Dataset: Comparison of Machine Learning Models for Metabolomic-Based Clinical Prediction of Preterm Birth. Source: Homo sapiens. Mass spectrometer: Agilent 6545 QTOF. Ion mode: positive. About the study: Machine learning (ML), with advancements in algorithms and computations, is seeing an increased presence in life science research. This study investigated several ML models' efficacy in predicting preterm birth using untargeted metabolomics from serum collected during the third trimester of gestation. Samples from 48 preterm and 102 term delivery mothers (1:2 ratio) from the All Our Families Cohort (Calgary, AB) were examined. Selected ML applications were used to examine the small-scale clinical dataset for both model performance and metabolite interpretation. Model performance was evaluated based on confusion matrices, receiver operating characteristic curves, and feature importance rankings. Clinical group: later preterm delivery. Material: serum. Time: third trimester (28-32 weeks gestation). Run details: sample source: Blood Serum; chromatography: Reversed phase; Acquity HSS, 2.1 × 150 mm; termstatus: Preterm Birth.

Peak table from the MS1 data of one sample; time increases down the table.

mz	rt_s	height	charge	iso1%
997.077	291	6.8e2	1	88
753.938	291	6.4e2	-	-
902.020	291	5.9e2	2	97
194.115	292	4.3e3	1	11
207.099	292	3.1e3	1	11
846.506	292	2.7e3	1	49
957.572	292	2.1e3	-	-
899.533	292	9.7e2	-	-
98.976	292	6.9e2	-	-
98.044	292	1.1e3	-	-
200.059	292	7.3e2	-	-
837.483	292	6.6e2	-	-
483.777	292	6.4e2	2	43
527.818	292	5.9e2	-	-
188.143	292	5.5e2	-	-
271.060	292	5.3e2	-	-
229.104	293	2.5e3	-	-
997.579	293	9.9e2	1	42
809.472	293	8.4e2	-	-
949.547	293	6.7e2	-	-
754.439	293	6.3e2	-	-
372.225	293	1.1e3	1	22
461.293	293	9.5e2	2	53
317.156	293	1.9e3	-	-
352.165	293	1.7e3	1	32
594.344	294	1.6e3	-	-
153.054	294	1.3e3	-	-
162.089	294	8.8e2	-	-
809.972	294	7.9e2	2	60
360.175	294	7.2e2	-	-
691.413	294	7.0e2	-	-
649.877	294	1.3e3	1	35
140.107	294	1.3e3	-	-
539.311	294	1.2e3	-	-
703.413	294	9.4e2	1	53
315.135	294	7.0e2	-	-
893.518	294	6.0e2	-	-
601.351	294	5.5e2	-	-
281.185	294	5.3e2	-	-
233.079	295	3.2e3	1	14
483.288	295	9.8e2	1	33
167.107	295	8.9e2	-	-
182.088	295	8.5e2	-	-
243.120	295	3.5e3	1	10
595.346	295	5.5e2	-	-
221.078	295	1.6e3	-	-
516.827	295	8.1e2	2	65
920.538	295	6.6e2	-	-
199.094	296	2.7e3	-	-
348.207	296	2.1e3	-	-
340.178	296	1.9e3	2	26
650.380	296	1.3e3	1	22
199.131	296	7.6e2	-	-
900.529	296	7.5e2	-	-
657.369	296	1.0e3	1	43
971.371	296	7.5e2	1	41
435.219	296	1.2e3	-	-
594.844	296	9.9e2	-	-
486.190	296	9.3e2	2	45
345.187	296	7.5e2	-	-
865.005	297	5.7e2	-	-
490.321	297	1.6e3	1	24
329.156	297	1.3e3	-	-
383.195	297	6.8e2	-	-
178.087	297	6.6e2	-	-
186.112	297	5.8e2	-	-
921.541	297	5.4e2	-	-
288.033	297	1.3e3	-	-
238.143	297	7.8e2	-	-
109.064	298	3.1e3	-	-
169.086	298	2.6e3	-	-
265.104	298	1.4e3	-	-
124.534	298	1.2e3	-	-
865.506	298	7.5e2	2	56
636.371	298	6.4e2	-	-
121.088	298	7.4e2	-	-
572.360	298	7.3e2	-	-
359.166	298	6.5e2	-	-
140.596	298	5.8e2	-	-
921.039	298	5.7e2	-	-
210.111	298	5.7e2	-	-
140.094	299	3.5e3	-	-
742.302	299	9.2e2	1	36
976.572	299	6.8e2	-	-
814.481	299	6.1e2	-	-
465.266	299	3.3e3	1	21
165.089	299	1.6e3	-	-
382.187	299	5.9e2	-	-
712.417	299	5.3e2	-	-
705.412	300	1.6e3	1	48
196.094	300	8.2e2	-	-
211.131	300	7.2e2	-	-
271.115	300	1.9e3	-	-
760.945	300	1.7e3	1	42
976.071	300	6.5e2	1	60
207.099	300	2.3e3	1	13
281.099	300	1.2e3	-	-
175.073	301	1.1e3	-	-
213.110	301	1.0e3	-	-
873.514	301	5.9e2	-	-
816.980	301	1.5e3	2	72
372.225	301	8.9e2	-	-
705.912	301	1.2e3	-	-
109.101	302	3.1e3	-	-
362.189	302	1.6e3	2	29
105.033	302	1.3e3	-	-
219.063	302	8.2e2	-	-
131.001	302	5.8e2	-	-
138.530	302	5.6e2	-	-
153.091	302	2.6e3	-	-
816.480	302	1.7e3	-	-
872.013	302	1.6e3	1	48
761.448	302	1.6e3	-	-
125.541	302	1.0e3	-	-
171.102	303	1.1e3	-	-
188.128	303	6.8e2	-	-
361.182	303	1.9e3	-	-
257.099	303	1.3e3	-	-
114.091	303	8.1e2	-	-
155.070	303	7.0e2	-	-
215.127	303	9.8e2	-	-
983.081	303	9.6e2	-	-
183.101	303	8.2e2	-	-
872.515	304	1.6e3	-	-
768.454	304	6.1e2	-	-
158.063	304	5.5e2	-	-
247.093	304	3.2e3	1	12
219.099	304	1.9e3	1	17
534.347	304	6.7e2	-	-
299.145	304	6.2e2	-	-
539.303	305	3.9e3	1	20
199.094	305	2.3e3	-	-
927.547	305	1.3e3	2	104
149.552	305	9.3e2	-	-
263.086	305	5.4e2	-	-
928.549	305	9.5e2	-	-
201.112	305	6.4e2	-	-
386.273	305	6.3e2	-	-
145.070	306	2.6e3	-	-
272.154	306	2.2e3	-	-
509.292	306	1.9e3	1	25
335.137	306	3.7e3	1	13
267.994	306	2.0e3	-	-
177.088	306	1.7e3	-	-
279.084	306	1.3e3	-	-
983.582	306	1.2e3	1	40
124.557	306	1.1e3	-	-
317.156	306	9.1e2	-	-
479.245	306	6.2e2	-	-
199.131	306	5.8e2	-	-
167.106	307	7.0e2	-	-
389.213	307	6.0e2	-	-
189.089	307	3.5e3	1	10
213.146	307	2.4e3	-	-
125.096	307	9.5e2	-	-
384.204	307	8.6e2	2	46
879.521	307	5.5e2	-	-
984.083	308	7.7e2	-	-
287.146	308	1.2e3	-	-
823.486	308	7.0e2	2	75
483.292	308	6.6e2	-	-
109.101	309	1.7e3	-	-
300.216	309	9.3e2	-	-
251.089	310	1.7e3	-	-
247.094	310	2.3e3	1	12
157.133	310	1.2e3	-	-
269.099	311	2.6e3	-	-
583.329	311	1.4e3	1	31
249.109	312	2.1e3	1	20
209.115	312	1.8e3	-	-
406.215	312	1.1e3	2	29
150.091	312	8.0e2	-	-
405.208	312	2.1e3	-	-
164.104	312	1.6e3	-	-
553.318	312	1.2e3	1	28
990.587	312	6.1e2	-	-
240.121	312	9.8e2	-	-
430.299	312	6.9e2	-	-
131.085	312	6.3e2	-	-
213.110	312	5.3e2	-	-
210.065	313	3.4e3	1	12
267.156	313	9.1e2	-	-
190.081	313	3.6e3	1	9
103.955	313	5.4e2	-	-
317.193	313	4.2e3	1	15
135.044	313	1.2e3	-	-
128.026	313	5.6e2	-	-
263.125	314	2.1e3	1	14
107.513	314	5.9e2	-	-
436.258	314	1.6e3	1	18
291.112	314	1.6e3	-	-
211.099	314	6.2e2	-	-
194.118	314	1.2e3	-	-
207.159	315	1.9e3	-	-
217.107	315	6.9e2	-	-
135.080	315	5.7e2	-	-
316.172	316	1.0e3	-	-
243.120	316	8.0e2	-	-
731.757	316	7.9e2	2	75
670.993	316	5.4e2	3	114
725.743	316	1.5e3	2	64
728.749	316	9.3e2	2	69
299.182	316	7.8e2	-	-
241.141	316	5.5e2	-	-
283.114	316	2.5e3	1	13
428.229	316	8.5e2	2	35
736.733	316	7.8e2	2	66
123.057	317	9.5e2	-	-
222.110	317	7.1e2	-	-
295.151	317	3.2e3	-	-
279.120	317	2.2e3	1	13
297.130	317	1.6e3	-	-
386.240	317	8.2e2	-	-
321.130	317	1.3e3	-	-
208.130	318	2.1e3	-	-
206.115	318	1.4e3	-	-
139.112	318	5.9e2	-	-
497.308	318	5.6e2	-	-
144.062	318	6.4e2	-	-
231.158	318	2.9e3	1	12
329.156	318	1.0e3	-	-
343.172	319	3.4e3	1	15
597.344	319	5.7e2	-	-
611.323	319	5.7e2	-	-
186.149	320	6.2e2	-	-
474.326	320	6.1e2	-	-
218.094	320	5.4e2	-	-
449.234	320	1.6e3	-	-
450.241	320	8.8e2	2	39
327.177	320	7.9e2	-	-
231.023	321	3.3e3	-	-
197.078	321	1.6e3	-	-
265.104	321	9.8e2	-	-
245.115	321	7.9e2	-	-
189.095	321	5.5e2	-	-
221.115	322	4.2e3	1	12
267.156	322	1.6e3	-	-
325.125	322	2.5e3	1	14
125.541	322	3.1e3	-	-
163.073	322	7.5e2	-	-
249.109	323	2.2e3	-	-
209.048	323	2.1e3	-	-
293.135	323	1.7e3	1	18
385.159	323	6.9e2	-	-
153.091	324	2.4e3	1	11
167.038	324	7.1e2	-	-
208.065	324	6.4e2	-	-
266.047	324	1.0e3	-	-
472.257	324	6.8e2	2	38
207.099	324	2.9e3	1	11
277.141	324	1.1e3	-	-
311.146	325	1.2e3	-	-
331.172	325	8.7e2	-	-
190.076	325	6.7e2	-	-
272.185	325	1.3e3	-	-
369.151	325	1.9e3	1	20
197.117	325	1.4e3	-	-
213.121	325	1.3e3	-	-
179.106	325	5.8e2	-	-
630.741	326	2.0e3	2	70
657.699	326	6.8e2	2	78
359.203	326	6.3e2	-	-
127.538	326	6.0e2	-	-
649.714	326	5.6e2	2	78
619.750	326	4.2e3	2	69
646.709	326	1.5e3	2	48
641.731	326	6.7e2	2	69
523.308	326	3.9e3	1	21
183.101	327	9.1e2	-	-
163.133	327	4.2e3	1	9
121.557	327	7.3e2	-	-
286.200	327	6.3e2	-	-
247.088	327	1.3e3	-	-
283.179	327	1.1e3	-	-
101.043	327	6.5e2	-	-
221.078	328	2.9e3	-	-
425.300	328	2.0e3	1	20
373.182	328	1.3e3	-	-
107.070	328	7.2e2	-	-
283.114	328	1.4e3	-	-
493.260	328	1.0e3	-	-
241.104	329	2.7e3	1	13
494.267	329	7.2e2	-	-
608.376	329	5.9e2	-	-
223.169	329	2.0e3	1	20
241.204	329	1.3e3	-	-
183.081	329	5.9e2	-	-
287.146	330	3.2e3	1	12
123.080	330	3.1e3	-	-
279.120	330	2.2e3	-	-
213.049	330	1.2e3	-	-
385.118	330	1.1e3	-	-
363.137	330	6.3e2	-	-
386.240	330	6.2e2	-	-
343.172	330	2.0e3	1	17
182.190	330	8.3e2	-	-
125.096	330	1.4e3	-	-
268.085	330	1.3e3	-	-
199.080	330	8.0e2	-	-
165.067	330	7.9e2	-	-
109.064	330	7.5e2	-	-
291.180	330	7.2e2	-	-
214.143	330	7.2e2	-	-
135.048	330	6.6e2	-	-
233.076	331	4.3e3	1	8
171.102	331	2.7e3	1	10
253.104	331	1.7e3	-	-
421.180	331	9.6e2	-	-
283.050	331	9.2e2	-	-
431.135	331	7.9e2	-	-
335.144	331	6.8e2	-	-
403.169	331	5.9e2	-	-
255.057	331	5.7e2	-	-
95.086	331	5.5e2	-	-
227.059	331	3.7e3	1	12
208.086	331	2.7e3	2	20
284.057	331	2.4e3	1	17
415.163	331	1.8e3	1	18
251.087	331	8.0e2	-	-
259.120	331	7.6e2	-	-
180.033	331	7.3e2	-	-
160.057	331	5.5e2	-	-
139.006	331	1.5e3	-	-
297.195	331	1.4e3	-	-
309.166	331	8.2e2	-	-
253.140	332	3.5e3	1	14
375.198	332	1.2e3	-	-
230.098	332	6.3e2	-	-
567.334	332	2.4e3	1	23
400.289	332	6.3e2	-	-
516.282	332	5.3e2	-	-
215.127	332	2.8e3	1	13
233.138	332	1.8e3	-	-
156.559	332	1.4e3	-	-
277.102	332	1.2e3	-	-
537.287	333	7.5e2	-	-
154.123	334	8.6e2	-	-
345.187	334	8.2e2	-	-
216.196	334	5.9e2	-	-
225.146	334	9.4e2	-	-
208.035	334	6.0e2	-	-
403.229	335	6.8e2	-	-
202.017	335	1.5e3	-	-
137.054	335	6.8e2	-	-
262.986	335	5.4e2	-	-
235.154	335	2.0e3	-	-
283.151	335	1.9e3	-	-
101.060	335	1.8e3	-	-
160.991	335	1.7e3	-	-
217.990	335	1.4e3	-	-
538.294	335	5.4e2	-	-
197.115	336	1.2e3	-	-
252.180	336	5.9e2	-	-
444.315	337	7.2e2	-	-
208.130	337	6.8e2	-	-
351.111	337	6.3e2	-	-
611.359	338	1.3e3	1	28
245.174	338	9.1e2	-	-
271.115	338	3.1e3	1	12
191.128	338	3.0e3	-	-
99.080	338	3.0e3	-	-
267.120	338	2.4e3	-	-
235.093	338	1.7e3	-	-
281.099	338	1.6e3	-	-
238.142	338	1.2e3	-	-
434.158	338	9.4e2	-	-
296.155	338	7.6e2	-	-
211.100	338	7.6e2	-	-
209.080	338	7.6e2	-	-
291.051	338	7.0e2	-	-
189.089	338	5.9e2	-	-
213.110	338	3.7e3	1	12
218.087	338	1.8e3	-	-
172.028	338	1.6e3	-	-
465.200	338	1.3e3	-	-
201.096	338	1.3e3	2	22
71.086	338	9.6e2	-	-
136.056	338	8.0e2	-	-
156.068	338	7.4e2	-	-
155.107	338	6.6e2	-	-
117.091	338	6.5e2	-	-
217.081	339	3.7e3	-	-
292.070	339	1.6e3	-	-
109.101	339	1.5e3	-	-
161.065	339	1.3e3	-	-
307.151	339	9.5e2	-	-
126.549	339	8.5e2	-	-
202.113	339	8.1e2	-	-
401.183	339	6.1e2	-	-
127.112	339	8.0e2	-	-
112.990	339	6.1e2	-	-
303.119	339	6.4e2	-	-
186.221	340	1.1e3	-	-
191.031	340	1.0e3	-	-
234.112	340	2.5e3	-	-
177.088	340	2.3e3	-	-
419.224	340	1.5e3	1	28
184.206	340	8.0e2	-	-
273.121	340	9.6e2	-	-
188.107	340	5.8e2	-	-
